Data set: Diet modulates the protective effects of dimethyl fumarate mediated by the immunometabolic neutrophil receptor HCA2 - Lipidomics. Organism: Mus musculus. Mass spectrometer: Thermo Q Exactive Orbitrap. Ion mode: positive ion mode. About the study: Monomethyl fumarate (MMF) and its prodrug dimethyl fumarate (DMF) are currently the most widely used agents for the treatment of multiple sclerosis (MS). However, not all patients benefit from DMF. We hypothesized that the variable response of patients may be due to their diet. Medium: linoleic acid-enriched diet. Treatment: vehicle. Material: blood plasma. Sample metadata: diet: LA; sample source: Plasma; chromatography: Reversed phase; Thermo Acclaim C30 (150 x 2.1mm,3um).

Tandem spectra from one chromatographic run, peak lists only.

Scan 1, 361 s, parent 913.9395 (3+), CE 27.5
Large (> 20 %): 309.2798 / 310.2836 | Medium (5–20 %): 201.6590 / 211.8583 / 231.6596 / 246.6588 / 307.2636 / 1921.1179

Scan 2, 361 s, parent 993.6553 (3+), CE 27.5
Large (> 20 %): 283.2628 / 309.2801 / 445.4459 / 593.7090 / 1360.8770 / 1447.2738 / 2697.0239

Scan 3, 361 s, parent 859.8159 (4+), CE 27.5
Large (> 20 %): 300.6883 / 309.2788 / 805.8661 / 871.5745 / 996.0546 | Medium (5–20 %): 288.0654 / 318.3525 / 381.4669 / 440.5443

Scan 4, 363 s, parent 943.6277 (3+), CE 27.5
Large (> 20 %): 309.2794 | Medium (5–20 %): 310.2841 / 1101.3209 / 1165.4048 / 1207.6472 / 1307.9315 / 1314.2487 / 2585.5437 | Small (≤ 5 %): 198.7030 / 338.7748

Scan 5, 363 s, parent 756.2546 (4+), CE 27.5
Large (> 20 %): 309.2793 | Medium (5–20 %): 339.1401 / 508.2280 / 519.2868 / 552.5220 / 667.2879 / 1634.3750 / 1675.8274

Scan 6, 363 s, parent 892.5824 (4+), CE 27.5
Large (> 20 %): 309.2789 / 310.2830 / 634.7757 / 655.0629 / 894.7210 / 1335.8339 / 3436.1611

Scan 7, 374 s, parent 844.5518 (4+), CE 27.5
Large (> 20 %): 309.2808 / 310.2836 / 661.4868 / 665.4122 / 785.4781 / 1501.5648 / 1601.1278 / 3218.2969 | Medium (5–20 %): 236.5709

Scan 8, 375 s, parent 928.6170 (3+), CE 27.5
Large (> 20 %): 309.2795 | Medium (5–20 %): 310.2839 / 1702.4143 | Small (≤ 5 %): 210.3592 / 312.6977 / 348.3792 / 372.9184 / 447.8192 / 587.1415 / 665.4243 / 724.4901

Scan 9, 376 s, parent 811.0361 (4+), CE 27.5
Large (> 20 %): 309.2798 | Medium (5–20 %): 310.2830 / 381.7667 / 509.8730 / 509.9936 / 594.9085 / 741.4888 / 1828.9957 / 1907.4695 / 2038.7867 / 2067.9221 / 2098.8916

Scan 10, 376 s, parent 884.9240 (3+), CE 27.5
Large (> 20 %): 309.2799 | Medium (5–20 %): 192.4698 / 227.6254 / 283.4629 / 310.2838 / 492.6665 / 642.0111 / 714.8261 / 748.2089 / 853.2144 / 1758.9976 / 1830.1410

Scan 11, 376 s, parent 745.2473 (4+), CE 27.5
Large (> 20 %): 309.2793 / 399.4720 / 500.6859 / 531.6630 / 585.1988 / 1385.9877 / 1793.6373 / 2619.0337

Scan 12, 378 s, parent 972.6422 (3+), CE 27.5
Large (> 20 %): 309.2795 | Medium (5–20 %): 309.3152 / 310.2826 | Small (≤ 5 %): 210.8136 / 218.9525 / 226.5579 / 236.5896 / 365.4226 / 521.2248 / 670.9526 / 761.6652 / 838.0497 / 1854.6425

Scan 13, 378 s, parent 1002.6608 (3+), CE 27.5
Large (> 20 %): 309.2794 / 310.2834 | Medium (5–20 %): 309.3148 / 1286.2334 / 2124.4514 | Small (≤ 5 %): 220.3758 / 254.0798 / 281.9413 / 381.1563 / 498.7379 / 1080.7762

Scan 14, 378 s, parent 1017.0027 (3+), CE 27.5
Large (> 20 %): 309.2798 | Medium (5–20 %): 310.2834 / 712.3485 / 1070.1764 / 1496.4175 / 1508.5792 | Small (≤ 5 %): 225.7790 / 282.5642 / 288.0260 / 395.9158

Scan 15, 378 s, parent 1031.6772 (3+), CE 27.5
Large (> 20 %): 309.2794 | Medium (5–20 %): 310.2839 / 501.8888 / 759.4579 / 798.5597 / 1453.6969 | Small (≤ 5 %): 218.9579 / 261.8036

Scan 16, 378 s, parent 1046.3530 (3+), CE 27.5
Large (> 20 %): 309.2796 / 2281.0610 | Medium (5–20 %): 294.4684 / 305.3508 / 380.3721 / 403.0702 / 2123.5796

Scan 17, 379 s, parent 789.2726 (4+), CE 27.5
Large (> 20 %): 309.2789 | Medium (5–20 %): 265.1383 / 278.8649 / 310.2823 / 416.5579 / 514.1336 / 526.6035 / 552.9485 / 562.9081 / 792.0092 / 824.7724

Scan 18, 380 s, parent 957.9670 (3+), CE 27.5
Large (> 20 %): 309.2796 | Medium (5–20 %): 310.2834 | Small (≤ 5 %): 242.9199 / 246.1744 / 307.2671 / 341.4038 / 862.5596 / 1161.8813 / 1244.1969 / 1720.8411

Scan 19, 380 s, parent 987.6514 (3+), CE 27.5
Large (> 20 %): 309.2795 | Medium (5–20 %): 310.2843 / 1901.0371 / 2386.1897 | Small (≤ 5 %): 310.3136 / 682.4081 / 1017.9113 / 1063.3041

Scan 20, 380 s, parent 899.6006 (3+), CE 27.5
Large (> 20 %): 309.2794 / 310.2841 | Medium (5–20 %): 194.9945 / 237.1846 / 254.5486 / 410.0144 / 486.5493 / 486.7851 / 502.0773 / 589.7526 / 740.9091 / 2613.1975 | Small (≤ 5 %): 194.7456 / 247.5026 / 269.5070

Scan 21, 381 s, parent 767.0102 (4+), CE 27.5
Large (> 20 %): 309.2799 / 310.2853 / 627.0781 / 1504.7941 | Medium (5–20 %): 245.7215 / 364.8810 / 375.5924

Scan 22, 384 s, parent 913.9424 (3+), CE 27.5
Large (> 20 %): 309.2795 | Medium (5–20 %): 309.3145 / 310.2828 / 836.9269 / 911.2914 / 1547.8707 | Small (≤ 5 %): 215.7063 / 238.1815 / 256.3525 / 411.1186

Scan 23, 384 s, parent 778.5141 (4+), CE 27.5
Large (> 20 %): 309.2797 / 602.3185 | Medium (5–20 %): 222.6934 / 296.0154 / 310.2823 / 477.4386

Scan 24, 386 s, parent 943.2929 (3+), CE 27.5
Large (> 20 %): 309.2796 | Medium (5–20 %): 310.2839 / 875.4736 / 1391.0002 | Small (≤ 5 %): 212.4240 / 212.7063 / 223.0888 / 239.9335 / 247.5209 / 286.9894 / 371.2316 / 384.5397 / 395.9797 / 543.3441 / 967.1954 / 995.9625 / 2011.9027

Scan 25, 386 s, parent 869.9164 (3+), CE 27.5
Large (> 20 %): 309.2794 / 686.6055 | Medium (5–20 %): 283.2615 / 283.7277 / 310.2834 / 341.2888 / 770.1512 / 2604.8489

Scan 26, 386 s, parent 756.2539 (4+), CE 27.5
Large (> 20 %): 309.2814 / 620.4317 / 918.8051 / 1400.7344 / 1451.1949 / 1624.6615 / 2502.9536 | Medium (5–20 %): 209.9987 / 234.5486 / 300.1776 / 309.3100 / 414.5732 / 522.4470

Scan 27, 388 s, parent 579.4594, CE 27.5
Large (> 20 %): 579.4617 | Medium (5–20 %): 91.9482 / 91.9541 / 295.0258 / 336.2408 | Small (≤ 5 %): 66.0811 / 220.1425

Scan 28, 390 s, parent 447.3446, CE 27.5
Large (> 20 %): 91.9521 / 447.3455 | Medium (5–20 %): 356.9351 / 429.3884

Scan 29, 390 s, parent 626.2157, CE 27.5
Large (> 20 %): 52.6073 / 60.3374 / 65.7017 / 77.1695 / 81.4438 / 83.4353 / 91.9495 / 91.9548 / 113.6272 / 266.8075 / 405.5321

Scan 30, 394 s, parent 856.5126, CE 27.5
Large (> 20 %): 81.0703 / 87.0444 / 89.0603 / 91.9488 / 91.9541 / 95.0860 / 107.0863 / 115.9686 / 119.0865 / 133.0872 / 167.9577 / 171.1179 / 184.0750 / 309.2809 / 385.2759 / 403.1332 / 586.3002 / 609.0433

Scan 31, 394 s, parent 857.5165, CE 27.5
Large (> 20 %): 89.0602 / 91.0545 / 91.9497 / 91.9547 / 133.0866 / 174.1147 / 309.2791 / 521.7457 / 627.0970

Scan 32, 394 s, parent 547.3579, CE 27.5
Large (> 20 %): 57.0704 / 67.0546 / 68.0349 / 69.0702 / 81.0703 / 83.0858 / 85.1010 / 91.9498 / 91.9555 / 95.0856 / 97.1018 / 104.1073 / 109.1010 / 121.1019 / 123.1172 / 135.1173 / 335.8275

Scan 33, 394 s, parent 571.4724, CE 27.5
Large (> 20 %): 57.0703 / 71.0859 / 81.0704 / 91.0545 / 91.9518 / 95.0858 / 117.9201 / 147.1500 / 203.1443 / 203.1797 / 248.9738 / 285.2437 / 290.2924 / 295.2417 / 351.9653 / 498.1786 / 558.2318

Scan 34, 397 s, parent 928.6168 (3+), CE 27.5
Large (> 20 %): 309.2795 | Medium (5–20 %): 275.2764 / 310.2834 / 345.4552 / 657.3930 / 663.0038 / 737.7744 / 1531.9095 / 2173.6936 | Small (≤ 5 %): 205.1257 / 353.5744

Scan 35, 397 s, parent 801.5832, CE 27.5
Large (> 20 %): 184.0739 | Medium (5–20 %): 91.9520 / 185.0776 | Small (≤ 5 %): 86.0966 / 118.1026 / 121.0534 / 129.1234 / 148.8813 / 309.2789 / 367.1673 / 456.9030 / 490.3511 / 778.0545

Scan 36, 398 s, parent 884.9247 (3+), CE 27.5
Large (> 20 %): 309.2795 | Medium (5–20 %): 256.3944 / 282.7436 / 296.4869 / 310.2821 / 344.6537 / 1059.0613 / 2144.2148 / 2485.4617

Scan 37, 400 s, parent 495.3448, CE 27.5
Large (> 20 %): 57.0704 / 71.0858 / 83.0856 / 85.1015 / 91.9490 / 91.9537 / 95.0859 / 109.1016

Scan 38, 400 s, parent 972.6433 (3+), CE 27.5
Large (> 20 %): 309.2793 | Medium (5–20 %): 253.0756 / 477.8942 / 512.4240 / 605.7735 / 663.1652

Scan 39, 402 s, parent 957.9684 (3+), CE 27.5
Large (> 20 %): 309.2796 / 310.2829 | Medium (5–20 %): 213.7924 / 424.6823 / 472.6829 / 623.5966 / 865.4506 / 989.7090 / 1048.8165 / 2028.5387 / 2625.2698

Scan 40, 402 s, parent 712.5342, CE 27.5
Large (> 20 %): 712.5366 | Medium (5–20 %): 91.9503 / 184.0748 | Small (≤ 5 %): 100.0969 / 285.1815 / 371.3618 / 386.6845 / 398.1257 / 488.1696 / 564.6727

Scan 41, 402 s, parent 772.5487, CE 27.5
Large (> 20 %): 184.0739 | Medium (5–20 %): 91.9511 | Small (≤ 5 %): 85.0778 / 86.0972 / 89.0607 / 92.9424 / 294.2936 / 320.3343 / 637.3427

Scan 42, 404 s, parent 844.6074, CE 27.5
Large (> 20 %): 184.0739 | Medium (5–20 %): 86.0965 / 91.9498 / 737.5944 | Small (≤ 5 %): 69.9253 / 82.9167 / 83.8970 / 146.9821 / 794.7062

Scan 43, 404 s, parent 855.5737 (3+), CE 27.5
Large (> 20 %): 184.0739 / 207.9986 / 309.2791 / 439.9970 / 2535.2881 | Medium (5–20 %): 237.6699 / 283.0205 / 294.4852 / 310.2832 / 320.7392 / 385.4854 / 413.4787 / 440.0575 / 450.0582 / 525.0264 / 670.4927 / 916.7595 / 1075.9695 / 1103.4546 / 1222.3065

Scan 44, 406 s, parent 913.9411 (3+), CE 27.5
Large (> 20 %): 309.2792 | Medium (5–20 %): 203.8224 / 310.2828 / 346.1677 / 351.6269 / 532.3268 / 594.7507 / 779.1733 / 1715.3065

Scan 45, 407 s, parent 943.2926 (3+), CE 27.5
Large (> 20 %): 309.2781 / 1178.5638 | Medium (5–20 %): 196.4355 / 197.5954 / 203.3204 / 238.6429 / 279.0048 / 407.6765 / 438.4372 / 506.0442 / 587.1200 / 1600.0872 / 2663.3066

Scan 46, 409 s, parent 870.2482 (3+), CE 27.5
Large (> 20 %): 184.0738 / 309.2795 / 687.5023 | Medium (5–20 %): 236.7505 / 310.2841 / 377.3483 / 437.0640 / 489.5431 / 1020.9084 / 2547.1487

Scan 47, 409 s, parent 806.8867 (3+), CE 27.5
Large (> 20 %): 184.0739 / 309.2796 | Medium (5–20 %): 185.0773 / 186.0779 / 310.2832 | Small (≤ 5 %): 181.2175 / 202.4550 / 216.7947 / 222.0904 / 325.1372 / 333.8216 / 333.9007 / 520.1418

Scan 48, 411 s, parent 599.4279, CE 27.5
Large (> 20 %): 91.9504 / 198.0329 / 379.3658 / 599.4256 | Medium (5–20 %): 317.0871

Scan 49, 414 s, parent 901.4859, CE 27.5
Large (> 20 %): 86.0966 / 91.9507 / 146.9825 / 514.4605 / 638.4560 / 697.5259 | Medium (5–20 %): 239.0485 / 243.1051 / 309.2792 / 324.1350 / 354.6669 / 531.5779 / 718.4923

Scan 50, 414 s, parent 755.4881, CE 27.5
Large (> 20 %): 184.0740 | Medium (5–20 %): 86.0967 / 185.0777 / 514.4602 / 638.4518 | Small (≤ 5 %): 91.9502 / 125.0002 / 146.9823 / 697.5224

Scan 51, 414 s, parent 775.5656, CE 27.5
Large (> 20 %): 184.0740 | Medium (5–20 %): 91.9531 / 185.0772 | Small (≤ 5 %): 68.0377 / 104.1081 / 181.9212 / 186.0794 / 262.2418 / 444.4319 / 621.8985 / 764.4897

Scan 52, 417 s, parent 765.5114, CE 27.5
Large (> 20 %): 86.0967 / 146.9821 / 514.4613 / 638.4551 | Medium (5–20 %): 91.9524 / 697.5273 | Small (≤ 5 %): 70.9389 / 184.0738 / 205.1053 / 323.3098 / 410.6762 / 638.3470 / 638.5649

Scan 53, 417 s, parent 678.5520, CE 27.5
Large (> 20 %): 184.0741 | Small (≤ 5 %): 86.0966

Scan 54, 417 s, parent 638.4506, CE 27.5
Large (> 20 %): 91.9525 / 146.9821 / 514.4616 | Medium (5–20 %): 72.1050 / 82.8778 / 474.4640 / 638.4509

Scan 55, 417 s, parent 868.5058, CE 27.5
Large (> 20 %): 86.0968 / 91.9512 / 146.9823 / 617.4583 | Medium (5–20 %): 62.0176 / 75.9606 / 133.8418 / 176.8661 / 224.8978 / 263.2159 / 302.2002 / 398.3173 / 595.4719 / 596.3505 / 741.4430 / 810.5205

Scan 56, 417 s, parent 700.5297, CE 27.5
Large (> 20 %): 86.0967 / 146.9822 / 495.4421 / 517.4235 | Medium (5–20 %): 641.4150 | Small (≤ 5 %): 55.0488 / 57.0703 / 71.0733 / 71.0858 / 81.0702 / 83.0858 / 85.1014 / 95.0858 / 97.1015 / 109.1016 / 111.1173 / 123.1171 / 164.9932 / 183.1749 / 188.0086 / 211.2061 / 413.2066

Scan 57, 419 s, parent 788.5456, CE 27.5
Large (> 20 %): 148.0043 | Medium (5–20 %): 91.9540 / 184.0743 / 395.2583 / 484.2509 / 502.2603 | Small (≤ 5 %): 60.9504 / 296.3329 / 520.2669 / 770.0289

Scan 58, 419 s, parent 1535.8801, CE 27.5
Large (> 20 %): 116.4111 / 126.7395 / 146.9820 / 167.8441 / 184.0751 / 186.0756 / 204.0872 / 221.0692 / 274.0930 / 292.1024 / 373.2400 / 688.4579 / 1205.9880

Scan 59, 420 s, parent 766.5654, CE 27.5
Large (> 20 %): 184.0740 / 515.4659 / 639.4583 | Medium (5–20 %): 86.0967 / 91.9492 / 146.9822 / 160.8096 / 242.1826 / 290.0325 / 356.8940 / 514.4631 / 694.0269 / 698.5303 | Small (≤ 5 %): 65.0610

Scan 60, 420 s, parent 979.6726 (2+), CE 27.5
Large (> 20 %): 139.7376 / 194.1286 / 197.2835 / 203.2031 / 309.2797 / 362.3934 / 450.1474 / 542.3586 / 674.3058 / 683.0953 / 746.3070 / 873.0333 | Medium (5–20 %): 189.3648

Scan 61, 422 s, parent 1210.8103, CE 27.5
Large (> 20 %): 259.1700 | Medium (5–20 %): 203.1073 | Small (≤ 5 %): 91.0291 / 91.9477 / 91.9540 / 217.1598 / 219.1731 / 259.1984 / 263.2968 / 366.7802 / 407.8912 / 415.1761 / 471.2404 / 488.0721 / 685.2819 / 779.7645 / 1100.3317

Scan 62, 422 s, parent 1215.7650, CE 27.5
Large (> 20 %): 1215.7732 | Medium (5–20 %): 91.9540 / 135.0856 / 250.2568 / 680.9988 / 1090.7278 / 1092.5343

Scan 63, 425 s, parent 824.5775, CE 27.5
Large (> 20 %): 184.0739 | Medium (5–20 %): 86.0968 / 91.9520 | Small (≤ 5 %): 104.1073 / 143.1404 / 184.0984 / 185.0971 / 466.6789 / 516.1888 / 641.5117 / 722.6371
